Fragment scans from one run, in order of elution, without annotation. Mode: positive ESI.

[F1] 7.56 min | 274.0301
(92.0495, 26)
(93.0528, 31)
(108.0444, 54)
(109.0478, 70)
(110.0600, 6)
(111.0633, 7)
(116.0277, 4)
(118.0234, 4)
(156.0115, 68)
(157.0150, 100)
(158.0068, 72)
(159.0104, 91)
(274.0301, 42)

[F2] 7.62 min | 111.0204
(79.0181, 16)
(88.0043, 100)
(97.0096, 51)
(111.0206, 55)

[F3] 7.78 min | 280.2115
(85.0649, 7)
(88.0624, 4)
(89.1118, 5)
(101.0597, 100)
(102.0632, 9)
(114.0917, 10)
(115.0753, 7)
(120.0885, 5)
(129.1458, 5)
(175.0754, 5)
(192.9110, 7)
(195.0996, 55)
(205.9883, 5)
(216.0550, 6)
(219.1747, 11)
(257.0307, 5)
(262.1451, 31)
(262.2164, 5)

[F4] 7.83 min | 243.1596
(93.0701, 14)
(95.0857, 20)
(99.0443, 18)
(101.0598, 15)
(111.0805, 26)
(119.0858, 27)
(121.1014, 18)
(137.0964, 18)
(139.0754, 24)
(147.1170, 26)
(149.0966, 21)
(165.1275, 27)
(179.1430, 20)
(189.1269, 18)
(207.1012, 15)
(207.1382, 69)
(225.1483, 52)
(243.1574, 100)

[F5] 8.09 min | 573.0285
(92.0494, 10)
(108.0443, 26)
(156.0113, 100)
(157.0149, 5)
(158.0068, 20)
(285.0202, 8)
(287.0171, 61)
(289.0134, 7)

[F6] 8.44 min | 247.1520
(113.0596, 100)
(131.0702, 21)
(135.0803, 5)
(187.1483, 5)
(205.1589, 4)

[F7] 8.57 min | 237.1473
(81.0701, 13)
(95.0855, 8)
(105.0698, 9)
(107.0855, 10)
(109.1012, 8)
(119.0855, 9)
(131.0853, 9)
(145.1013, 10)
(159.1169, 17)
(161.1327, 7)
(173.1325, 11)
(191.1429, 18)
(201.1273, 8)
(201.1636, 10)
(213.9224, 14)
(219.1382, 21)
(219.1739, 12)
(237.1460, 100)

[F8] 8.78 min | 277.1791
(81.0701, 11)
(93.0701, 21)
(95.0854, 12)
(105.0698, 18)
(107.0854, 15)
(109.1012, 16)
(131.0856, 58)
(143.0853, 9)
(145.1011, 30)
(157.1014, 14)
(171.1171, 15)
(173.0963, 30)
(191.1067, 100)
(199.1112, 11)
(199.1481, 11)
(241.1586, 10)
(259.1687, 20)
(277.1773, 64)

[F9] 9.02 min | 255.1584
(81.0701, 5)
(83.0493, 10)
(107.0855, 7)
(109.1012, 4)
(111.0441, 100)
(119.0856, 10)
(121.1012, 17)
(129.0546, 5)
(133.1013, 5)
(157.1009, 5)
(159.1168, 13)
(177.1272, 5)
(179.1067, 5)
(183.1167, 6)
(201.1275, 4)
(219.1380, 16)
(237.1481, 5)
(255.1565, 71)

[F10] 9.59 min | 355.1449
(90.9477, 21)
(95.0855, 7)
(108.9582, 7)
(129.9711, 7)
(131.9868, 6)
(147.9819, 6)
(151.9768, 8)
(184.0178, 8)
(202.0286, 10)
(221.0466, 9)
(296.2944, 100)
(308.9000, 24)
(331.9159, 7)

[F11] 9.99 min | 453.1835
(140.0682, 2)
(195.0627, 27)
(281.0992, 50)
(367.1367, 26)
(453.1815, 100)

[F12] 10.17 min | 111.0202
(79.0181, 4)
(88.0043, 100)
(97.0096, 55)

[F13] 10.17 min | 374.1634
(106.0499, 18)
(239.0227, 37)
(257.0331, 34)
(283.2627, 10)
(289.1483, 8)
(291.1265, 55)
(293.1059, 9)
(295.0847, 51)
(307.1575, 100)
(309.1371, 15)
(313.0952, 64)
(321.1369, 16)
(325.1689, 22)
(333.0668, 9)
(339.1476, 20)
(351.0837, 10)
(351.1481, 81)
(369.1589, 83)

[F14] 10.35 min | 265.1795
(81.0700, 14)
(95.0855, 16)
(107.0854, 14)
(109.1013, 15)
(121.1012, 12)
(125.0960, 42)
(141.0909, 12)
(145.1012, 13)
(149.0958, 13)
(173.0962, 21)
(187.1482, 33)
(205.1588, 100)
(219.1745, 16)
(220.1775, 11)
(229.1589, 19)
(237.1272, 19)
(247.1691, 54)
(265.1771, 74)

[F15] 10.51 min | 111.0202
(88.0043, 100)
(97.0095, 51)

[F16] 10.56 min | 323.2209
(81.0701, 24)
(85.0648, 35)
(95.0855, 57)
(107.0855, 26)
(109.1013, 27)
(113.0961, 65)
(119.0853, 27)
(121.1011, 38)
(145.1011, 33)
(175.1117, 44)
(187.1475, 37)
(201.1637, 32)
(227.1792, 27)
(245.1902, 28)
(247.1692, 55)
(287.2004, 100)
(305.2097, 30)
(323.2191, 62)

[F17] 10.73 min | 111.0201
(88.0043, 100)
(97.0095, 56)

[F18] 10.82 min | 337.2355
(93.0699, 3)
(95.0854, 4)
(97.0647, 3)
(107.0855, 4)
(109.1012, 13)
(119.0856, 3)
(121.1010, 3)
(133.1013, 3)
(155.1067, 6)
(179.1067, 4)
(233.1545, 4)
(259.2054, 4)
(261.1843, 4)
(273.2202, 5)
(283.2057, 5)
(301.2154, 25)
(319.2262, 14)
(337.2339, 100)

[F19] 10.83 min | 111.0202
(88.0043, 100)
(97.0095, 54)

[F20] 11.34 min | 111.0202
(88.0043, 100)
(97.0096, 52)

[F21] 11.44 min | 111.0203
(88.0043, 100)
(97.0096, 55)

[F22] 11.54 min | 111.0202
(88.0043, 100)
(97.0096, 58)

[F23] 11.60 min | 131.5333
(88.0044, 100)
(97.0096, 53)
(115.9642, 32)
(116.9722, 7)

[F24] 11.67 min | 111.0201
(88.0043, 100)
(97.0096, 51)

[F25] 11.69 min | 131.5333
(88.0043, 100)
(97.0096, 55)
(115.9641, 30)
(116.9720, 7)

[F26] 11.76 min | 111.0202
(88.0043, 100)
(97.0096, 62)

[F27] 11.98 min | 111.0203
(88.0043, 100)
(97.0096, 58)

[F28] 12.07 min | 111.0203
(88.0044, 100)
(97.0096, 57)

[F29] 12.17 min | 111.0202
(88.0044, 100)
(97.0096, 55)

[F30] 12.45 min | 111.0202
(88.0043, 100)
(97.0096, 57)

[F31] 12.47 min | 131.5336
(86.0966, 4)
(88.0043, 100)
(97.0096, 58)
(115.9641, 32)
(116.9721, 7)

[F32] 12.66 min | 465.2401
(203.1431, 6)
(219.1746, 62)
(233.1535, 3)
(247.0726, 3)
(280.1522, 2)
(420.1859, 19)
(465.2405, 100)

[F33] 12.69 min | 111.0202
(88.0043, 100)
(97.0096, 63)

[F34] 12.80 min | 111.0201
(88.0043, 100)
(97.0095, 60)

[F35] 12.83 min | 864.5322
(83.0494, 4)
(147.1173, 9)
(228.2324, 33)
(337.0231, 34)
(393.0876, 18)
(469.1198, 12)
(525.1800, 37)
(581.2435, 100)
(637.3051, 68)

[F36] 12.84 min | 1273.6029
(83.0492, 8)
(147.1168, 10)
(239.0464, 6)
(337.0236, 42)
(393.0866, 19)
(469.1175, 14)
(525.1802, 46)
(581.2433, 100)
(637.3061, 76)

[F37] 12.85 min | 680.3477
(83.0492, 8)
(147.1170, 10)
(327.0775, 12)
(337.0236, 31)
(383.1414, 30)
(393.0870, 18)
(439.2036, 54)
(469.1179, 10)
(495.2661, 100)
(525.1805, 30)
(551.3287, 50)
(581.2432, 78)
(582.2475, 6)
(583.2498, 17)
(607.3911, 52)
(637.3063, 61)
(639.3110, 12)
(663.4548, 30)

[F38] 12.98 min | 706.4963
(327.0777, 12)
(383.1412, 30)
(439.2034, 54)
(495.2659, 100)
(551.3284, 59)
(607.3915, 65)
(663.4540, 40)

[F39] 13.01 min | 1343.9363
(327.0781, 8)
(383.1407, 23)
(384.1446, 10)
(439.2036, 50)
(440.2068, 25)
(495.2661, 100)
(496.2693, 55)
(551.3282, 46)
(552.3312, 31)
(607.3911, 50)
(608.3955, 42)
(663.4543, 62)
(664.4572, 67)

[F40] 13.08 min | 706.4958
(327.0779, 14)
(383.1409, 34)
(439.2036, 61)
(495.2661, 100)
(551.3286, 49)
(607.3917, 50)
(663.4545, 31)

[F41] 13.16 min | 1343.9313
(327.0775, 9)
(383.1413, 24)
(384.1445, 8)
(439.2040, 56)
(440.2059, 24)
(495.2662, 100)
(496.2696, 64)
(551.3293, 50)
(552.3309, 34)
(607.3912, 49)
(608.3933, 45)
(663.4543, 67)
(664.4582, 60)

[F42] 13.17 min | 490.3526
(286.1196, 11)
(287.1277, 11)
(313.1792, 29)
(343.1909, 21)
(399.2533, 100)

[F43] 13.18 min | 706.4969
(327.0780, 13)
(383.1409, 31)
(439.2036, 53)
(495.2662, 100)
(551.3287, 46)
(607.3917, 49)
(663.4543, 29)

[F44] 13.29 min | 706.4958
(327.0764, 11)
(383.1414, 31)
(439.2037, 50)
(495.2661, 100)
(551.3292, 49)
(607.3914, 51)
(663.4535, 27)

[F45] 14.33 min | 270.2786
(168.1018, 11)
(207.1501, 4)
(225.1599, 77)
(270.2790, 100)

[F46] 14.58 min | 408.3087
(81.0187, 94)
(94.0264, 46)
(108.0422, 5)
(122.0580, 4)
(136.0734, 6)
(150.0888, 15)
(164.1044, 17)
(178.1207, 19)
(192.1352, 7)
(206.1522, 18)
(221.1748, 22)
(236.1619, 7)
(248.1624, 6)
(250.1778, 100)
(266.1725, 21)

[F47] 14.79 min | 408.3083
(81.0187, 100)
(94.0265, 44)
(96.1077, 4)
(136.0734, 9)
(150.0887, 15)
(164.1044, 16)
(178.1205, 8)
(192.1361, 4)
(206.1507, 6)
(221.1755, 15)
(236.1625, 5)
(250.1778, 73)
(266.1714, 5)

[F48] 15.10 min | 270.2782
(88.0756, 5)
(102.0913, 5)
(168.1019, 6)
(207.1494, 7)
(225.1599, 90)
(270.2787, 100)

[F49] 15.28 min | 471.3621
(90.8730, 17)
(247.1069, 100)
(359.2319, 74)

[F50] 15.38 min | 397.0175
(154.0324, 25)
(154.0776, 39)
(168.1209, 7)
(178.8285, 6)
(232.9557, 6)
(272.9655, 7)
(274.9813, 25)
(353.0284, 8)
(369.0238, 100)
(397.0182, 65)

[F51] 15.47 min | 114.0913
(80.0345, 16)
(82.0139, 100)
(91.0011, 34)
(94.0450, 6)
(100.0243, 43)
(114.0914, 72)

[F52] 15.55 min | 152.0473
(78.9989, 5)
(79.0181, 3)
(88.0043, 53)
(88.0232, 12)
(97.0095, 28)
(100.0143, 6)
(101.0256, 2)
(110.0714, 4)
(111.0203, 10)
(115.9641, 17)
(116.9718, 2)
(129.0207, 5)
(133.9745, 10)
(138.9800, 9)
(152.0473, 100)

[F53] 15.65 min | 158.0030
(78.9972, 7)
(97.0076, 42)
(106.9920, 42)
(112.1121, 5)
(125.0026, 100)

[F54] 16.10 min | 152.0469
(78.9991, 1)
(79.0179, 1)
(84.9598, 1)
(88.0043, 17)
(88.0230, 6)
(96.0444, 1)
(97.0098, 9)
(97.0282, 2)
(101.0250, 2)
(107.0489, 1)
(107.9604, 1)
(110.0600, 2)
(115.9638, 3)
(117.9973, 1)
(119.0365, 1)
(129.0204, 4)
(133.9746, 1)
(152.0472, 100)

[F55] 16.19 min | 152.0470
(84.9596, 1)
(88.0042, 10)
(92.9496, 1)
(97.0095, 6)
(101.0263, 1)
(110.0598, 3)
(115.9641, 4)
(116.9722, 1)
(124.0755, 1)
(128.0189, 1)
(129.0205, 5)
(133.9740, 1)
(138.9801, 1)
(152.0473, 100)
